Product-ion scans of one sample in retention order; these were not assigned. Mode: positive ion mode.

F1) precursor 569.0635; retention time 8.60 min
| Peak m/z | Relative intensity |
| ---: | ---: |
| 140.0699 | 471 |
| 176.9880 | 471 |
| 215.1469 | 853 |
| 244.1614 | 897 |
| 247.8351 | 456 |
| 267.1736 | 809 |
| 282.2808 | 1000 |
| 283.2838 | 485 |
| 310.3175 | 471 |
| 313.2160 | 515 |
| 371.2276 | 456 |
| 427.3145 | 868 |
| 540.3629 | 529 |
| 567.3669 | 750 |

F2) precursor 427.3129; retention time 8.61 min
| Peak m/z | Relative intensity |
| ---: | ---: |
| 87.9812 | 92 |
| 90.9757 | 106 |
| 184.8909 | 80 |
| 226.9526 | 86 |
| 232.0635 | 103 |
| 242.8524 | 103 |
| 259.1247 | 83 |
| 299.1015 | 89 |
| 312.8348 | 103 |
| 425.1581 | 80 |
| 425.2104 | 86 |
| 425.2679 | 83 |
| 425.3345 | 78 |
| 427.3103 | 1000 |

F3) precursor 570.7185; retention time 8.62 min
| Peak m/z | Relative intensity |
| ---: | ---: |
| 117.0883 | 116 |
| 157.1037 | 97 |
| 186.1172 | 56 |
| 200.9518 | 39 |
| 244.1628 | 55 |
| 252.2725 | 48 |
| 337.1059 | 82 |
| 428.3160 | 38 |
| 467.8168 | 38 |
| 534.5262 | 39 |
| 552.5379 | 81 |
| 567.8514 | 38 |
| 568.5569 | 71 |
| 570.7181 | 1000 |

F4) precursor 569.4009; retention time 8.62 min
| Peak m/z | Relative intensity |
| ---: | ---: |
| 90.9748 | 400 |
| 117.0906 | 1000 |
| 175.1298 | 589 |
| 186.1207 | 726 |
| 264.2655 | 453 |
| 267.1711 | 389 |
| 304.9864 | 453 |
| 373.0147 | 453 |
| 426.1898 | 400 |
| 428.2798 | 400 |
| 534.5323 | 705 |
| 545.3812 | 505 |
| 552.5319 | 442 |
| 567.5146 | 411 |

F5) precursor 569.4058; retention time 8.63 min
| Peak m/z | Relative intensity |
| ---: | ---: |
| 81.0306 | 910 |
| 117.0885 | 1000 |
| 158.9639 | 500 |
| 186.1228 | 550 |
| 215.1488 | 590 |
| 245.0673 | 450 |
| 270.2813 | 450 |
| 283.2790 | 450 |
| 342.2218 | 480 |
| 534.5234 | 780 |
| 538.4151 | 440 |
| 552.5480 | 850 |
| 554.3661 | 730 |
| 567.3680 | 910 |

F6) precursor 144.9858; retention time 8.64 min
| Peak m/z | Relative intensity |
| ---: | ---: |
| 85.0403 | 47 |
| 115.9483 | 19 |
| 121.8891 | 12 |
| 121.9297 | 27 |
| 121.9658 | 1000 |
| 123.9729 | 25 |
| 131.9612 | 107 |

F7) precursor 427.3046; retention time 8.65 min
| Peak m/z | Relative intensity |
| ---: | ---: |
| 90.9749 | 218 |
| 171.0371 | 59 |
| 175.1105 | 75 |
| 206.8517 | 71 |
| 221.0704 | 67 |
| 286.8434 | 88 |
| 308.1114 | 59 |
| 337.1967 | 59 |
| 364.9609 | 59 |
| 421.7931 | 57 |
| 425.1797 | 88 |
| 425.2158 | 126 |
| 425.3541 | 124 |
| 427.3099 | 1000 |

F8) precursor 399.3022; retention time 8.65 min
| Peak m/z | Relative intensity |
| ---: | ---: |
| 81.0635 | 51 |
| 90.9759 | 85 |
| 133.0599 | 57 |
| 135.0023 | 53 |
| 184.8838 | 73 |
| 191.0138 | 53 |
| 262.8656 | 47 |
| 270.8831 | 53 |
| 311.2920 | 45 |
| 334.1795 | 43 |
| 339.1116 | 49 |
| 374.7903 | 63 |
| 397.3023 | 108 |
| 399.3066 | 1000 |

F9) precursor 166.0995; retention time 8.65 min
| Peak m/z | Relative intensity |
| ---: | ---: |
| 83.0582 | 33 |
| 84.0449 | 40 |
| 96.9250 | 21 |
| 107.0616 | 17 |
| 107.0824 | 16 |
| 124.0860 | 803 |
| 125.0848 | 90 |
| 148.0869 | 83 |
| 149.0694 | 18 |
| 149.0893 | 22 |
| 150.0633 | 13 |
| 151.0949 | 18 |
| 166.0967 | 1000 |

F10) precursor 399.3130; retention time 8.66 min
| Peak m/z | Relative intensity |
| ---: | ---: |
| 90.9758 | 109 |
| 133.0844 | 49 |
| 172.0723 | 71 |
| 173.0827 | 92 |
| 184.8914 | 88 |
| 185.8923 | 55 |
| 226.9426 | 73 |
| 243.1432 | 63 |
| 287.0737 | 62 |
| 337.1068 | 77 |
| 384.7954 | 57 |
| 397.1918 | 55 |
| 397.2939 | 88 |
| 399.3109 | 1000 |

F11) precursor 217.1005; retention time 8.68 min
| Peak m/z | Relative intensity |
| ---: | ---: |
| 80.9479 | 1000 |
| 83.0097 | 187 |
| 85.0401 | 219 |
| 90.9775 | 271 |
| 131.0866 | 281 |
| 132.0556 | 375 |
| 134.9501 | 167 |
| 135.0883 | 177 |
| 136.0846 | 167 |
| 173.1067 | 240 |
| 175.1010 | 229 |
| 176.1149 | 229 |
| 178.0896 | 187 |

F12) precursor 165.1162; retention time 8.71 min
| Peak m/z | Relative intensity |
| ---: | ---: |
| 83.0620 | 118 |
| 107.0268 | 49 |
| 116.9846 | 69 |
| 119.9764 | 31 |
| 124.0512 | 58 |
| 124.0872 | 1000 |
| 125.0853 | 52 |
| 131.9667 | 29 |
| 134.0798 | 27 |
| 138.0887 | 43 |
| 147.0917 | 58 |
| 148.0614 | 29 |
| 148.0891 | 214 |
| 162.0025 | 31 |

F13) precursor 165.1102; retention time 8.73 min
| Peak m/z | Relative intensity |
| ---: | ---: |
| 81.0412 | 26 |
| 83.0621 | 76 |
| 84.0453 | 45 |
| 107.0613 | 62 |
| 118.9654 | 23 |
| 122.0464 | 31 |
| 123.0933 | 45 |
| 124.0859 | 1000 |
| 125.0889 | 78 |
| 134.0444 | 35 |
| 136.0862 | 45 |
| 148.0898 | 161 |
| 150.0648 | 25 |
| 165.1133 | 542 |

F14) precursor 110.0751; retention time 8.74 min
| Peak m/z | Relative intensity |
| ---: | ---: |
| 88.0035 | 158 |
| 92.9480 | 152 |
| 97.0092 | 1000 |
| 106.0153 | 982 |

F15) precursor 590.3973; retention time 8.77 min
| Peak m/z | Relative intensity |
| ---: | ---: |
| 81.0308 | 63 |
| 117.0912 | 154 |
| 175.1338 | 80 |
| 186.1241 | 54 |
| 233.1770 | 71 |
| 244.1632 | 59 |
| 252.8789 | 85 |
| 286.8573 | 40 |
| 554.3517 | 44 |
| 587.4494 | 46 |
| 587.5507 | 1000 |
| 588.3830 | 66 |
| 588.5551 | 635 |
| 590.4026 | 897 |

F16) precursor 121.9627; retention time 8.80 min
| Peak m/z | Relative intensity |
| ---: | ---: |
| 82.0627 | 123 |
| 108.0644 | 84 |
| 121.9655 | 1000 |

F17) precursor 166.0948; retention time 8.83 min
| Peak m/z | Relative intensity |
| ---: | ---: |
| 82.0503 | 16 |
| 82.0627 | 20 |
| 83.0613 | 36 |
| 85.0438 | 21 |
| 85.0764 | 20 |
| 107.0594 | 54 |
| 123.0935 | 21 |
| 124.0595 | 36 |
| 124.0874 | 837 |
| 125.0286 | 21 |
| 125.0865 | 62 |
| 148.0884 | 37 |
| 151.1044 | 16 |
| 166.0968 | 1000 |

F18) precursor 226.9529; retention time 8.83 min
| Peak m/z | Relative intensity |
| ---: | ---: |
| 90.9769 | 1000 |
| 91.0862 | 70 |
| 108.9898 | 83 |
| 117.9798 | 52 |
| 119.0484 | 60 |
| 141.9870 | 47 |
| 156.9606 | 45 |
| 158.9518 | 213 |
| 161.9709 | 80 |
| 194.1407 | 47 |
| 202.9954 | 68 |

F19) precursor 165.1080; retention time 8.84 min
| Peak m/z | Relative intensity |
| ---: | ---: |
| 80.0497 | 44 |
| 81.0416 | 51 |
| 82.0281 | 49 |
| 83.0603 | 42 |
| 107.0589 | 184 |
| 123.0103 | 59 |
| 124.0508 | 44 |
| 124.0862 | 1000 |
| 125.0760 | 81 |
| 126.0698 | 47 |
| 148.0867 | 479 |

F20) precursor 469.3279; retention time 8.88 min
| Peak m/z | Relative intensity |
| ---: | ---: |
| 104.9929 | 727 |
| 184.8893 | 367 |
| 216.9209 | 325 |
| 221.1092 | 239 |
| 269.2543 | 222 |
| 283.1783 | 205 |
| 337.0997 | 367 |
| 338.8935 | 205 |
| 342.0059 | 265 |
| 352.9849 | 248 |
| 443.7483 | 222 |
| 466.2980 | 239 |
| 467.3009 | 496 |
| 469.3231 | 1000 |

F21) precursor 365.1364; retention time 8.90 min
| Peak m/z | Relative intensity |
| ---: | ---: |
| 81.0765 | 15 |
| 90.9772 | 15 |
| 100.1123 | 18 |
| 107.0571 | 23 |
| 123.0824 | 19 |
| 158.9629 | 54 |
| 184.8874 | 16 |
| 205.1152 | 18 |
| 226.9568 | 107 |
| 242.8916 | 15 |
| 347.1612 | 16 |
| 363.1397 | 17 |
| 363.3012 | 23 |
| 365.1353 | 1000 |

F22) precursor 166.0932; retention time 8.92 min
| Peak m/z | Relative intensity |
| ---: | ---: |
| 84.0479 | 20 |
| 84.0637 | 25 |
| 85.0393 | 16 |
| 107.0602 | 34 |
| 109.0734 | 15 |
| 121.9704 | 31 |
| 123.0887 | 18 |
| 123.9577 | 21 |
| 124.0593 | 31 |
| 124.0863 | 735 |
| 125.0864 | 129 |
| 138.0868 | 22 |
| 148.0836 | 53 |
| 166.0972 | 1000 |

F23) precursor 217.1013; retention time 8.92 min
| Peak m/z | Relative intensity |
| ---: | ---: |
| 80.9494 | 127 |
| 82.9449 | 39 |
| 90.9773 | 109 |
| 134.0692 | 109 |
| 135.0544 | 64 |
| 142.0612 | 41 |
| 148.9386 | 88 |
| 158.0962 | 37 |
| 158.9616 | 43 |
| 174.0829 | 60 |
| 176.1179 | 37 |
| 177.1124 | 37 |
| 217.1046 | 1000 |

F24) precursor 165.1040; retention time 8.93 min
| Peak m/z | Relative intensity |
| ---: | ---: |
| 80.9500 | 33 |
| 82.0289 | 25 |
| 83.0622 | 59 |
| 107.0665 | 32 |
| 108.0662 | 26 |
| 119.0088 | 29 |
| 121.0423 | 39 |
| 123.0916 | 142 |
| 124.0863 | 1000 |
| 125.0785 | 100 |
| 139.0932 | 28 |
| 148.0864 | 217 |
| 149.0762 | 27 |
| 150.0789 | 48 |

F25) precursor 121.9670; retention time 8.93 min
| Peak m/z | Relative intensity |
| ---: | ---: |
| 95.0594 | 116 |
| 121.9650 | 1000 |

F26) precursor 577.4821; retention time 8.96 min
| Peak m/z | Relative intensity |
| ---: | ---: |
| 87.0434 | 119 |
| 193.9345 | 69 |
| 213.9707 | 84 |
| 229.1425 | 71 |
| 293.9015 | 67 |
| 342.7764 | 67 |
| 353.8154 | 63 |
| 360.7557 | 84 |
| 443.3191 | 63 |
| 574.4955 | 255 |
| 575.3193 | 86 |
| 575.4116 | 110 |
| 575.4609 | 264 |
| 577.4761 | 1000 |

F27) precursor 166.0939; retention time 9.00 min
| Peak m/z | Relative intensity |
| ---: | ---: |
| 84.0436 | 32 |
| 85.0369 | 12 |
| 85.0479 | 14 |
| 107.0575 | 35 |
| 108.0435 | 14 |
| 122.0724 | 11 |
| 123.0734 | 16 |
| 123.0922 | 24 |
| 124.0860 | 632 |
| 125.0729 | 28 |
| 148.0865 | 38 |
| 149.0701 | 15 |
| 150.0665 | 26 |
| 166.0974 | 1000 |

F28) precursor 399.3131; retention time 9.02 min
| Peak m/z | Relative intensity |
| ---: | ---: |
| 85.0281 | 47 |
| 168.0419 | 41 |
| 179.1667 | 41 |
| 184.8815 | 54 |
| 191.0240 | 62 |
| 197.1193 | 88 |
| 209.1271 | 38 |
| 213.9193 | 59 |
| 230.9922 | 41 |
| 233.0246 | 42 |
| 327.2306 | 52 |
| 352.9825 | 75 |
| 353.9036 | 46 |
| 399.3077 | 1000 |

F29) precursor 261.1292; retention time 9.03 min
| Peak m/z | Relative intensity |
| ---: | ---: |
| 90.9775 | 196 |
| 109.0997 | 51 |
| 126.0258 | 159 |
| 147.0845 | 67 |
| 174.0620 | 54 |
| 179.1063 | 70 |
| 184.8883 | 54 |
| 189.0956 | 43 |
| 202.1639 | 73 |
| 214.9910 | 56 |
| 219.1379 | 65 |
| 244.0984 | 59 |
| 257.8968 | 46 |
| 261.1293 | 1000 |

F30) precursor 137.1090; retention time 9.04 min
| Peak m/z | Relative intensity |
| ---: | ---: |
| 94.0657 | 75 |
| 110.0548 | 72 |
| 110.0923 | 102 |
| 119.0638 | 65 |
| 121.0052 | 61 |
| 122.0920 | 96 |
| 137.1065 | 1000 |

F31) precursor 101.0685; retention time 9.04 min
| Peak m/z | Relative intensity |
| ---: | ---: |
| 83.0824 | 64 |
| 84.0882 | 32 |
| 101.0719 | 1000 |

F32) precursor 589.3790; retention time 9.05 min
| Peak m/z | Relative intensity |
| ---: | ---: |
| 216.9207 | 32 |
| 229.1971 | 25 |
| 239.1255 | 26 |
| 273.1862 | 28 |
| 337.1070 | 36 |
| 343.2328 | 30 |
| 350.8372 | 26 |
| 353.9153 | 25 |
| 420.8806 | 38 |
| 586.3935 | 26 |
| 587.4176 | 38 |
| 587.4582 | 31 |
| 587.5512 | 1000 |
| 587.6724 | 28 |

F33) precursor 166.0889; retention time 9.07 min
| Peak m/z | Relative intensity |
| ---: | ---: |
| 82.0635 | 29 |
| 83.0595 | 20 |
| 107.0642 | 57 |
| 122.0581 | 18 |
| 124.0868 | 1000 |
| 125.0847 | 121 |
| 126.0522 | 18 |
| 126.0861 | 27 |
| 148.0857 | 72 |
| 149.0872 | 39 |

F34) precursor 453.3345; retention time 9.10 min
| Peak m/z | Relative intensity |
| ---: | ---: |
| 90.9743 | 177 |
| 187.0367 | 976 |
| 188.0458 | 133 |
| 195.9655 | 109 |
| 216.9229 | 201 |
| 223.0951 | 89 |
| 261.1283 | 92 |
| 263.9544 | 140 |
| 315.1128 | 106 |
| 320.9505 | 99 |
| 383.2166 | 99 |
| 451.2308 | 222 |
| 451.7591 | 126 |
| 453.3289 | 1000 |

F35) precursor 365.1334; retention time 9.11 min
| Peak m/z | Relative intensity |
| ---: | ---: |
| 90.9777 | 135 |
| 158.9646 | 67 |
| 163.0323 | 19 |
| 163.0808 | 19 |
| 184.8927 | 31 |
| 199.1539 | 24 |
| 226.9574 | 76 |
| 252.8787 | 38 |
| 253.1048 | 23 |
| 255.0054 | 21 |
| 299.0123 | 19 |
| 320.8705 | 21 |
| 363.1693 | 48 |
| 365.1346 | 1000 |

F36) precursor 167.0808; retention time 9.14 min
| Peak m/z | Relative intensity |
| ---: | ---: |
| 81.0438 | 33 |
| 84.9580 | 24 |
| 108.0432 | 19 |
| 110.0021 | 27 |
| 124.0571 | 28 |
| 124.0864 | 1000 |
| 124.1143 | 21 |
| 125.0824 | 152 |
| 126.0745 | 65 |
| 126.1020 | 47 |
| 148.0874 | 27 |
| 149.0887 | 23 |
| 150.9833 | 21 |
| 167.0805 | 70 |

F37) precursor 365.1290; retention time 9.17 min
| Peak m/z | Relative intensity |
| ---: | ---: |
| 90.9763 | 670 |
| 158.9650 | 523 |
| 169.0410 | 119 |
| 184.8850 | 227 |
| 191.8099 | 159 |
| 226.9518 | 1000 |
| 237.7619 | 136 |
| 243.1052 | 153 |
| 252.8728 | 364 |
| 277.1346 | 159 |
| 307.0854 | 131 |
| 347.0920 | 119 |
| 347.3298 | 125 |
| 363.1538 | 114 |

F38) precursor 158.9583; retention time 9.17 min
| Peak m/z | Relative intensity |
| ---: | ---: |
| 90.9766 | 1000 |
| 146.0674 | 54 |

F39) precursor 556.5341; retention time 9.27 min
| Peak m/z | Relative intensity |
| ---: | ---: |
| 151.0119 | 376 |
| 218.9254 | 236 |
| 220.1110 | 230 |
| 302.3026 | 236 |
| 352.8009 | 260 |
| 538.5275 | 1000 |
| 553.3503 | 891 |
| 553.8491 | 570 |
| 554.3407 | 376 |
| 554.3741 | 297 |
| 554.4137 | 333 |
| 554.5154 | 279 |
| 554.8582 | 260 |
| 556.5353 | 636 |

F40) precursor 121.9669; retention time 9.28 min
| Peak m/z | Relative intensity |
| ---: | ---: |
| 83.0583 | 44 |
| 116.9749 | 98 |
| 121.9651 | 1000 |

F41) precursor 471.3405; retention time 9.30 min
| Peak m/z | Relative intensity |
| ---: | ---: |
| 104.9939 | 432 |
| 127.0609 | 250 |
| 147.0202 | 379 |
| 184.8870 | 265 |
| 191.0333 | 280 |
| 198.0206 | 265 |
| 216.9251 | 227 |
| 219.1169 | 250 |
| 296.8882 | 265 |
| 337.1057 | 1000 |
| 337.2100 | 333 |
| 363.0064 | 258 |
| 411.3141 | 235 |
| 469.2373 | 303 |

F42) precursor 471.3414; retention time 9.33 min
| Peak m/z | Relative intensity |
| ---: | ---: |
| 80.9454 | 849 |
| 117.0894 | 585 |
| 158.9680 | 604 |
| 200.9525 | 887 |
| 225.0686 | 585 |
| 233.0245 | 585 |
| 237.0558 | 528 |
| 259.0043 | 566 |
| 268.2970 | 566 |
| 295.8955 | 641 |
| 333.1647 | 528 |
| 337.1057 | 1000 |
| 338.1145 | 717 |
| 469.2013 | 906 |

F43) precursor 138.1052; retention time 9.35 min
| Peak m/z | Relative intensity |
| ---: | ---: |
| 137.0703 | 348 |
| 137.1059 | 515 |
| 138.0664 | 55 |
| 138.1021 | 1000 |

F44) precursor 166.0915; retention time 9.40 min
| Peak m/z | Relative intensity |
| ---: | ---: |
| 83.0611 | 39 |
| 84.0451 | 39 |
| 107.0580 | 25 |
| 108.0583 | 21 |
| 124.0611 | 61 |
| 124.0863 | 1000 |
| 125.0545 | 26 |
| 125.0802 | 83 |
| 126.0576 | 28 |
| 126.0817 | 25 |
| 147.0747 | 21 |
| 148.0875 | 92 |

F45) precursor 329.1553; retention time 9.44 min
| Peak m/z | Relative intensity |
| ---: | ---: |
| 90.9766 | 543 |
| 137.0573 | 78 |
| 149.0575 | 132 |
| 158.9647 | 161 |
| 159.9642 | 78 |
| 176.9214 | 73 |
| 199.1082 | 118 |
| 207.1222 | 164 |
| 229.0970 | 73 |
| 271.1598 | 73 |
| 283.1518 | 91 |
| 285.1694 | 97 |
| 327.2490 | 113 |
| 329.1572 | 1000 |

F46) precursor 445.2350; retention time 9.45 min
| Peak m/z | Relative intensity |
| ---: | ---: |
| 90.9753 | 102 |
| 179.0693 | 70 |
| 243.9401 | 66 |
| 263.9583 | 125 |
| 267.0499 | 60 |
| 281.0699 | 60 |
| 283.1127 | 66 |
| 298.0065 | 60 |
| 314.1822 | 60 |
| 331.9233 | 66 |
| 389.1696 | 72 |
| 443.2223 | 119 |
| 443.3314 | 779 |
| 445.2395 | 1000 |

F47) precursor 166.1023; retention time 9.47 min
| Peak m/z | Relative intensity |
| ---: | ---: |
| 81.0368 | 37 |
| 82.0276 | 24 |
| 83.0612 | 19 |
| 84.0460 | 32 |
| 106.0662 | 19 |
| 107.0569 | 20 |
| 108.0662 | 25 |
| 124.0862 | 1000 |
| 125.0826 | 95 |
| 126.0875 | 21 |
| 148.0858 | 51 |
| 149.0688 | 54 |
| 150.0951 | 20 |
| 151.0140 | 40 |

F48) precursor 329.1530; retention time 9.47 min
| Peak m/z | Relative intensity |
| ---: | ---: |
| 82.0033 | 82 |
| 90.9789 | 177 |
| 101.0744 | 92 |
| 132.9884 | 103 |
| 149.0595 | 522 |
| 158.9615 | 277 |
| 165.1104 | 90 |
| 191.0157 | 144 |
| 207.1243 | 141 |
| 263.9593 | 82 |
| 279.0316 | 76 |
| 327.2014 | 114 |
| 327.2478 | 117 |
| 329.1544 | 1000 |

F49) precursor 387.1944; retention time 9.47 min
| Peak m/z | Relative intensity |
| ---: | ---: |
| 80.9490 | 392 |
| 90.9770 | 318 |
| 109.1005 | 236 |
| 137.0544 | 297 |
| 169.0365 | 331 |
| 184.8893 | 392 |
| 190.0162 | 243 |
| 197.0795 | 412 |
| 253.8705 | 203 |
| 255.1168 | 446 |
| 319.0819 | 216 |
| 341.1924 | 473 |
| 385.1656 | 250 |
| 385.2561 | 1000 |

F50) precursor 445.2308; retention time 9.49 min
| Peak m/z | Relative intensity |
| ---: | ---: |
| 101.0684 | 68 |
| 123.0427 | 53 |
| 170.0276 | 41 |
| 180.0399 | 41 |
| 196.9765 | 56 |
| 233.0290 | 68 |
| 237.1164 | 88 |
| 341.1918 | 63 |
| 400.2394 | 50 |
| 408.2333 | 46 |
| 442.2351 | 41 |
| 443.2260 | 94 |
| 443.3307 | 545 |
| 445.2357 | 1000 |

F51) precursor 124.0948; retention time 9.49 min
| Peak m/z | Relative intensity |
| ---: | ---: |
| 83.0629 | 1000 |
| 107.0597 | 271 |

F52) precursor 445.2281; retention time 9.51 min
| Peak m/z | Relative intensity |
| ---: | ---: |
| 179.0665 | 136 |
| 184.8875 | 140 |
| 242.9059 | 133 |
| 259.0389 | 130 |
| 298.0700 | 120 |
| 311.3039 | 146 |
| 315.0958 | 130 |
| 331.9546 | 123 |
| 343.1693 | 140 |
| 399.2395 | 163 |
| 428.6931 | 143 |
| 443.1816 | 116 |
| 443.2229 | 429 |
| 443.3317 | 1000 |

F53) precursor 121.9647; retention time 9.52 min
| Peak m/z | Relative intensity |
| ---: | ---: |
| 98.9493 | 86 |
| 119.0136 | 123 |
| 121.9644 | 1000 |

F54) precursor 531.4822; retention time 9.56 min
| Peak m/z | Relative intensity |
| ---: | ---: |
| 90.9776 | 61 |
| 144.1166 | 56 |
| 158.9672 | 81 |
| 190.0205 | 98 |
| 195.9700 | 71 |
| 211.2209 | 42 |
| 218.8923 | 60 |
| 226.9502 | 414 |
| 260.9503 | 42 |
| 294.9347 | 57 |
| 298.9695 | 58 |
| 529.2639 | 58 |
| 529.3629 | 65 |
| 531.4855 | 1000 |

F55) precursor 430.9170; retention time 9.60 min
| Peak m/z | Relative intensity |
| ---: | ---: |
| 90.9761 | 405 |
| 121.0182 | 87 |
| 157.0999 | 73 |
| 158.9630 | 263 |
| 216.9251 | 87 |
| 225.9322 | 82 |
| 226.9140 | 62 |
| 226.9503 | 1000 |
| 349.1764 | 85 |
| 365.1300 | 125 |
| 384.8740 | 65 |
| 428.3075 | 192 |
| 429.0891 | 87 |
| 429.2867 | 265 |

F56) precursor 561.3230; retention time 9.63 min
| Peak m/z | Relative intensity |
| ---: | ---: |
| 90.9751 | 81 |
| 158.9638 | 88 |
| 178.0927 | 73 |
| 195.9637 | 77 |
| 226.9507 | 200 |
| 233.0029 | 75 |
| 331.9719 | 84 |
| 345.1942 | 75 |
| 389.2391 | 73 |
| 515.3104 | 130 |
| 558.3636 | 75 |
| 559.3773 | 1000 |
| 559.5161 | 432 |
| 561.3202 | 701 |

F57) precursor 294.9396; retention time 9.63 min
| Peak m/z | Relative intensity |
| ---: | ---: |
| 82.9467 | 70 |
| 90.9770 | 1000 |
| 147.0145 | 102 |
| 151.0112 | 70 |
| 158.9619 | 833 |
| 165.0860 | 78 |
| 181.0772 | 76 |
| 195.0896 | 102 |
| 195.1126 | 67 |
| 205.1185 | 67 |
| 226.9038 | 111 |
| 226.9508 | 817 |
| 293.1289 | 127 |
| 293.1742 | 159 |

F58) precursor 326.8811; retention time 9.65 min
| Peak m/z | Relative intensity |
| ---: | ---: |
| 87.9757 | 87 |
| 90.9769 | 1000 |
| 105.0045 | 70 |
| 146.0961 | 54 |
| 148.0110 | 139 |
| 158.9648 | 455 |
| 167.0461 | 54 |
| 181.0843 | 65 |
| 190.9400 | 56 |
| 192.0268 | 56 |
| 253.1029 | 82 |
| 255.1202 | 96 |
| 325.1651 | 82 |
| 325.2045 | 83 |

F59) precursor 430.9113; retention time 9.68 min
| Peak m/z | Relative intensity |
| ---: | ---: |
| 90.9766 | 221 |
| 158.9625 | 371 |
| 175.0748 | 62 |
| 183.1324 | 69 |
| 226.9507 | 1000 |
| 227.9581 | 100 |
| 230.0321 | 79 |
| 365.1384 | 176 |
| 416.2124 | 74 |
| 428.3046 | 324 |
| 428.4156 | 69 |
| 429.2806 | 545 |
| 429.3119 | 374 |
| 429.3707 | 67 |

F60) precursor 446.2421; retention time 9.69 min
| Peak m/z | Relative intensity |
| ---: | ---: |
| 90.9764 | 339 |
| 179.0671 | 259 |
| 184.8920 | 161 |
| 243.9407 | 174 |
| 315.0952 | 214 |
| 399.2360 | 295 |
| 399.9314 | 214 |
| 429.2888 | 228 |
| 443.2217 | 152 |
| 443.2867 | 366 |
| 443.3376 | 982 |
| 444.2289 | 406 |
| 444.3383 | 727 |
| 446.2406 | 1000 |

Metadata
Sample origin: Homo sapiens
MS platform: impact
Study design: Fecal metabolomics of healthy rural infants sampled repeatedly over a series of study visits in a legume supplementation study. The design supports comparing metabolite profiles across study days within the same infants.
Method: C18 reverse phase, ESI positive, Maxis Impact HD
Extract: ethanol-water (9:1)
Clinical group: healthy
Time: day 12
Material: feces
Title: Malawi Legume Study
